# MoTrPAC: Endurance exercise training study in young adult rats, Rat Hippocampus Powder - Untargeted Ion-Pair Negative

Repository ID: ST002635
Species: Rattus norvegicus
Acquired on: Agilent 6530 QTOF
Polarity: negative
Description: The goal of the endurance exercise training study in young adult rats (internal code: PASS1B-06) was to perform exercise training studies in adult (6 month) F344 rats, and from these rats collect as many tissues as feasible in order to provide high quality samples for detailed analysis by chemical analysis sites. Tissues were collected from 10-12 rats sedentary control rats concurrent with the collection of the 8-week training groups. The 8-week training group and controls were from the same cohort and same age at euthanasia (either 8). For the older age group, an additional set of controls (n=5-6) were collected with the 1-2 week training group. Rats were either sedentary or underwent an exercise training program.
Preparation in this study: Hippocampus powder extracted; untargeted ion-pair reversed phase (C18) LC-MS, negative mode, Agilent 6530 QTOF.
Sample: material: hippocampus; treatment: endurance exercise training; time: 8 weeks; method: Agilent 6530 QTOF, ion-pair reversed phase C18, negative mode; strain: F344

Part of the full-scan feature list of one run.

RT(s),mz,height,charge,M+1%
512,666.102,1.1e3,-,-
512,103.611,1.1e3,-,-
512,809.059,1.1e3,-,-
512,83.065,1.0e3,-,-
512,149.649,1.0e3,-,-
512,211.002,9.7e2,-,-
513,59.880,3.6e3,-,-
513,587.149,3.3e3,-,-
513,368.039,3.1e3,-,-
513,60.116,2.9e3,-,-
513,61.617,2.8e3,-,-
513,79.268,2.7e3,-,-
513,61.010,2.5e3,-,-
513,79.210,2.4e3,-,-
513,102.173,1.8e3,-,-
513,443.986,1.6e3,-,-
513,80.684,1.5e3,-,-
513,62.015,1.4e3,-,-
513,60.168,1.4e3,-,-
513,61.379,1.4e3,-,-
513,60.826,1.3e3,-,-
513,61.737,1.3e3,-,-
513,63.132,1.2e3,-,-
513,81.991,1.2e3,-,-
513,83.187,1.2e3,-,-
513,52.854,1.1e3,-,-
513,126.474,1.1e3,-,-
513,90.674,9.9e2,-,-
513,145.649,9.7e2,-,-
513,1066.169,9.5e2,-,-
514,61.697,3.6e3,-,-
514,1059.159,2.9e3,2,94
514,62.227,2.2e3,-,-
514,91.888,2.1e3,-,-
514,61.656,1.6e3,-,-
514,91.700,1.6e3,-,-
514,102.106,1.5e3,-,-
514,106.579,1.5e3,-,-
514,90.766,1.4e3,-,-
514,80.743,1.4e3,-,-
514,886.127,1.4e3,-,-
514,51.375,1.2e3,-,-
514,1140.107,1.2e3,1,86
514,52.926,1.1e3,-,-
514,63.563,1.1e3,-,-
514,926.332,9.6e2,-,-
514,80.388,9.6e2,-,-
514,90.862,9.3e2,-,-
515,63.455,3.3e3,-,-
515,793.046,2.4e3,-,-
515,63.374,2.1e3,-,-
515,63.294,2.0e3,-,-
515,410.055,1.9e3,-,-
515,63.505,1.8e3,-,-
515,1063.666,1.8e3,-,-
515,749.039,1.5e3,-,-
515,63.616,1.5e3,-,-
515,62.493,1.5e3,-,-
515,64.748,1.5e3,-,-
515,1077.182,1.3e3,-,-
515,66.704,1.2e3,-,-
515,93.863,1.1e3,-,-
515,1099.102,1.1e3,-,-
515,576.074,1.1e3,-,-
515,54.576,1.1e3,-,-
515,64.636,9.3e2,-,-
515,65.071,9.1e2,-,-
516,899.624,3.9e3,2,66
516,888.634,3.6e3,2,68
516,1081.138,3.6e3,2,68
516,1070.149,3.5e3,2,79
516,1160.139,2.9e3,1,49
516,1182.121,2.5e3,-,-
516,731.080,2.3e3,1,39
516,56.245,1.7e3,-,-
516,1092.134,1.4e3,-,-
516,65.233,1.3e3,-,-
516,1071.648,9.3e2,-,-
516,820.997,9.0e2,-,-
517,942.113,1.7e3,2,64
517,586.049,1.5e3,-,-
517,1087.154,1.4e3,-,-
517,879.040,1.4e3,-,-
517,884.286,1.2e3,-,-
517,472.085,1.2e3,-,-
517,1198.090,1.1e3,-,-
517,953.149,9.8e2,-,-
518,709.119,3.9e3,1,26
518,546.065,3.8e3,-,-
518,606.086,3.8e3,1,25
518,794.060,3.5e3,1,39
518,1163.104,3.1e3,1,53
518,816.045,2.7e3,-,-
518,529.004,1.8e3,-,-
518,1118.084,1.7e3,-,-
518,507.020,1.5e3,-,-
518,690.033,1.4e3,-,-
518,815.026,1.4e3,-,-
518,1162.089,1.3e3,-,-
518,853.222,1.0e3,-,-
518,1184.065,1.0e3,-,-
519,513.037,4.0e3,1,22
519,535.018,2.9e3,-,-
519,1106.126,2.5e3,1,55
519,819.086,2.5e3,-,-
519,1185.093,2.0e3,1,48
519,835.057,2.0e3,-,-
519,608.030,2.0e3,-,-
519,814.076,1.7e3,-,-
519,466.014,1.3e3,-,-
519,915.110,1.2e3,-,-
519,614.045,1.2e3,-,-
519,772.032,8.8e2,-,-
520,885.055,3.4e3,-,-
520,516.012,2.9e3,1,31
520,1011.310,2.1e3,1,62
520,822.061,1.8e3,1,28
520,453.015,1.7e3,-,-
520,920.037,1.7e3,-,-
520,970.035,1.6e3,-,-
520,617.020,1.5e3,-,-
520,1191.101,1.2e3,-,-
520,509.997,1.1e3,-,-
521,600.989,1.4e3,-,-
522,964.019,1.1e3,-,-
523,886.056,1.1e3,-,-
523,685.964,1.1e3,-,-
524,130.945,1.4e3,-,-
524,511.064,1.1e3,-,-
524,1096.285,9.3e2,-,-
525,506.156,2.0e3,-,-
525,306.077,1.1e3,-,-
530,362.050,9.0e2,-,-
531,984.997,9.3e2,-,-
533,504.999,9.7e2,-,-
533,507.975,8.9e2,-,-
535,463.012,1.2e3,-,-
538,675.105,1.7e3,-,-
538,328.047,1.4e3,-,-
539,1024.150,1.8e3,1,57
540,962.183,4.1e3,1,44
540,506.157,3.5e3,1,41
540,306.076,2.8e3,-,-
540,740.086,2.8e3,-,-
540,677.091,2.1e3,1,42
540,762.069,1.8e3,-,-
540,671.076,1.6e3,-,-
540,996.175,1.3e3,1,66
540,734.069,1.1e3,-,-
540,1004.172,1.1e3,-,-
540,59.015,9.8e2,-,-
541,636.129,2.8e3,1,33
541,844.358,2.4e3,1,53
541,939.707,1.1e3,-,-
541,871.175,1.1e3,-,-
541,938.207,9.7e2,-,-
542,802.312,1.3e3,-,-
542,1090.752,1.1e3,2,98
543,950.189,1.2e3,-,-
544,1101.743,1.5e3,1,67
544,753.083,1.2e3,-,-
544,928.215,1.2e3,2,66
544,917.196,1.2e3,-,-
544,733.047,1.1e3,-,-
545,261.073,3.4e3,-,-
545,667.065,2.7e3,1,30
545,773.197,1.9e3,1,56
545,731.103,1.5e3,-,-
545,657.106,1.5e3,-,-
545,895.207,1.2e3,1,54
545,739.023,8.9e2,-,-
546,1007.241,1.6e3,1,49
546,275.089,1.5e3,-,-
546,939.202,1.4e3,-,-
546,247.058,2.2e3,-,-
546,974.204,1.7e3,1,38
546,881.191,1.6e3,-,-
546,651.097,1.3e3,-,-
546,661.129,1.1e3,-,-
546,395.089,1.1e3,-,-
546,951.193,9.9e2,-,-
547,1029.220,1.4e3,-,-
547,903.173,1.3e3,-,-
548,1097.252,2.0e3,-,-
548,1119.233,1.6e3,-,-
548,847.044,1.0e3,-,-
548,1099.251,8.9e2,1,82
549,117.020,3.0e3,-,-
550,397.037,1.9e3,-,-
551,279.011,1.9e3,-,-
551,1148.218,1.4e3,1,56
552,769.096,1.4e3,-,-
553,866.143,2.8e3,1,35
553,1055.196,2.2e3,1,57
553,304.061,2.2e3,-,-
553,1033.215,1.8e3,1,51
553,768.128,1.7e3,-,-
553,632.100,1.5e3,-,-
553,1077.179,1.5e3,1,75
553,564.064,1.3e3,-,-
553,865.117,1.3e3,-,-
554,557.092,1.8e3,-,-
554,421.064,1.6e3,-,-
554,654.082,1.4e3,-,-
554,790.107,9.5e2,-,-
555,1057.194,3.0e3,1,35
555,236.024,2.3e3,-,-
555,1079.175,2.2e3,1,52
555,1099.158,9.7e2,-,-
555,888.124,9.4e2,-,-
555,1101.156,9.2e2,-,-
556,824.177,3.9e3,1,22
556,61.990,3.0e3,-,-
556,1035.208,2.3e3,-,-
556,931.136,1.9e3,-,-
556,717.128,1.7e3,-,-
556,953.118,1.5e3,1,73
556,869.144,1.4e3,-,-
556,862.129,1.0e3,-,-
557,859.070,2.6e3,-,-
557,720.101,2.3e3,1,34
557,322.045,1.8e3,-,-
557,783.094,1.7e3,1,31
557,960.201,1.5e3,1,73
557,973.112,1.4e3,-,-
557,982.186,1.1e3,-,-
557,404.150,9.4e2,-,-
558,798.066,3.3e3,-,-
558,820.048,2.0e3,-,-
558,934.095,1.4e3,-,-
558,951.131,1.1e3,1,51
558,648.032,1.0e3,-,-
559,672.008,3.8e3,-,-
559,1177.200,2.1e3,1,53
559,1197.051,2.0e3,1,44
559,603.004,1.2e3,-,-
560,133.014,3.8e3,-,-
560,912.111,1.3e3,1,70
561,330.044,3.7e3,-,-
561,1054.019,2.1e3,-,-
561,1169.053,1.1e3,-,-
562,1191.034,1.4e3,-,-
562,982.090,1.3e3,-,-
562,800.033,1.0e3,-,-
563,778.046,2.2e3,-,-
563,726.034,1.0e3,-,-
564,994.119,2.4e3,1,41
564,810.173,1.3e3,-,-
564,1036.316,9.8e2,1,64
565,819.073,3.1e3,1,32
565,785.065,2.8e3,-,-
565,841.057,1.4e3,-,-
566,130.051,2.2e3,-,-
566,1016.098,2.0e3,-,-
566,953.139,1.8e3,1,43
566,259.022,1.4e3,-,-
566,890.137,1.2e3,-,-
566,477.149,9.9e2,-,-
567,931.162,3.0e3,1,33
567,1023.115,1.9e3,-,-
567,975.115,1.4e3,-,-
568,742.114,2.0e3,1,33
568,284.090,1.2e3,-,-
568,602.039,1.2e3,-,-
569,302.099,4.1e3,-,-
569,1095.043,3.9e3,1,32
569,521.106,3.7e3,1,32
569,580.056,2.2e3,-,-
569,499.129,2.2e3,-,-
569,1038.083,1.4e3,1,62
569,732.068,1.3e3,-,-
569,582.052,1.1e3,1,46
569,546.105,9.7e2,-,-
570,543.086,1.9e3,-,-
570,759.113,1.7e3,1,42
570,1195.148,1.2e3,-,-
571,1000.110,4.0e3,1,37
571,415.035,3.0e3,-,-
571,387.043,2.4e3,1,19
571,937.148,2.2e3,-,-
571,688.061,1.6e3,-,-
571,976.112,1.3e3,-,-
571,959.125,1.3e3,-,-
571,435.119,1.2e3,-,-
571,1178.141,1.1e3,-,-
571,799.066,1.1e3,-,-
571,915.166,1.1e3,-,-
571,491.030,1.0e3,-,-
571,710.041,1.0e3,-,-
571,405.009,9.9e2,-,-
571,998.098,9.4e2,1,76
571,718.139,9.1e2,1,44
572,1004.115,4.1e3,1,51
572,1028.106,4.0e3,1,46
572,612.066,2.4e3,1,20
572,740.116,1.5e3,1,52
572,88.041,1.4e3,-,-
572,505.061,1.2e3,-,-
572,831.075,1.1e3,1,35
572,823.061,1.0e3,-,-
573,1026.098,1.8e3,1,62
573,273.966,9.7e2,-,-
573,481.050,9.3e2,-,-
574,456.049,3.8e3,-,-
574,653.079,2.1e3,-,-
574,610.058,1.5e3,-,-
574,450.032,1.4e3,-,-
574,409.019,1.2e3,-,-
574,416.038,1.2e3,-,-
575,478.031,2.4e3,-,-
575,675.061,2.0e3,-,-
575,415.098,1.2e3,-,-
575,991.078,1.0e3,-,-
576,974.106,1.9e3,-,-
576,1169.126,1.7e3,1,53
576,1193.117,1.3e3,-,-
576,1191.108,1.2e3,-,-
577,1147.142,1.9e3,-,-
577,927.109,1.5e3,1,45
577,905.128,1.2e3,1,82
577,799.056,1.2e3,-,-
577,1192.190,1.1e3,-,-
577,862.053,1.1e3,-,-
577,961.081,1.0e3,-,-
577,1029.060,9.3e2,-,-
578,834.088,3.4e3,-,-
578,810.051,3.2e3,1,42
578,1183.075,3.1e3,1,34
578,856.070,3.0e3,1,30
578,665.024,2.7e3,-,-
578,1084.090,2.5e3,1,44
578,878.050,1.7e3,1,43
578,662.049,1.7e3,-,-
578,1177.066,1.3e3,-,-
578,900.034,1.0e3,-,-
578,750.001,9.8e2,-,-
578,1155.084,9.6e2,-,-
578,1128.054,9.1e2,-,-
579,382.101,4.0e3,1,27
579,665.065,3.0e3,-,-
579,1106.073,1.6e3,-,-
579,275.016,9.7e2,-,-
579,963.151,9.7e2,-,-
580,718.041,2.8e3,1,29
580,135.030,2.5e3,-,-
580,207.015,2.4e3,-,-
580,1067.033,2.4e3,-,-
580,138.971,1.4e3,-,-
580,661.028,1.1e3,-,-
580,744.052,8.9e2,-,-
581,464.000,3.2e3,-,-
581,968.044,2.0e3,-,-
581,990.027,1.4e3,-,-
581,672.020,1.4e3,-,-
581,548.978,1.1e3,-,-
581,740.023,1.1e3,-,-
581,639.047,1.1e3,-,-
582,846.019,4.0e3,1,41
582,962.068,2.8e3,-,-
582,526.996,2.7e3,-,-
582,146.966,2.6e3,-,-
582,682.128,1.8e3,1,32
582,889.985,1.7e3,-,-
582,950.990,1.3e3,-,-
582,694.000,1.2e3,-,-
582,160.045,1.1e3,-,-
582,115.004,1.0e3,-,-
582,424.977,9.8e2,-,-
582,357.073,9.5e2,-,-
583,868.001,3.5e3,1,25
583,929.006,2.9e3,1,43
583,678.096,2.3e3,-,-
583,806.995,1.1e3,1,35
583,628.010,1.0e3,-,-
583,766.041,9.9e2,-,-
584,504.078,3.5e3,1,22
585,61.989,3.2e3,-,-
585,184.987,1.3e3,-,-
585,137.038,1.1e3,-,-
586,1185.092,3.5e3,1,52
586,59.015,1.6e3,-,-
586,282.953,1.4e3,-,-
586,659.933,1.2e3,-,-
586,928.060,1.2e3,-,-
586,561.969,9.3e2,-,-
587,507.140,3.7e3,1,27
587,959.985,3.2e3,1,32
587,605.107,2.2e3,-,-
587,827.047,2.0e3,1,46
587,539.984,1.7e3,-,-
587,709.113,1.2e3,-,-
587,306.077,1.1e3,-,-
588,904.014,2.8e3,-,-
588,369.276,1.9e3,-,-
588,884.002,1.4e3,-,-
588,708.142,1.3e3,-,-
588,940.002,9.3e2,-,-
589,1107.141,3.6e3,1,44
589,806.048,3.3e3,-,-
589,882.034,2.8e3,-,-
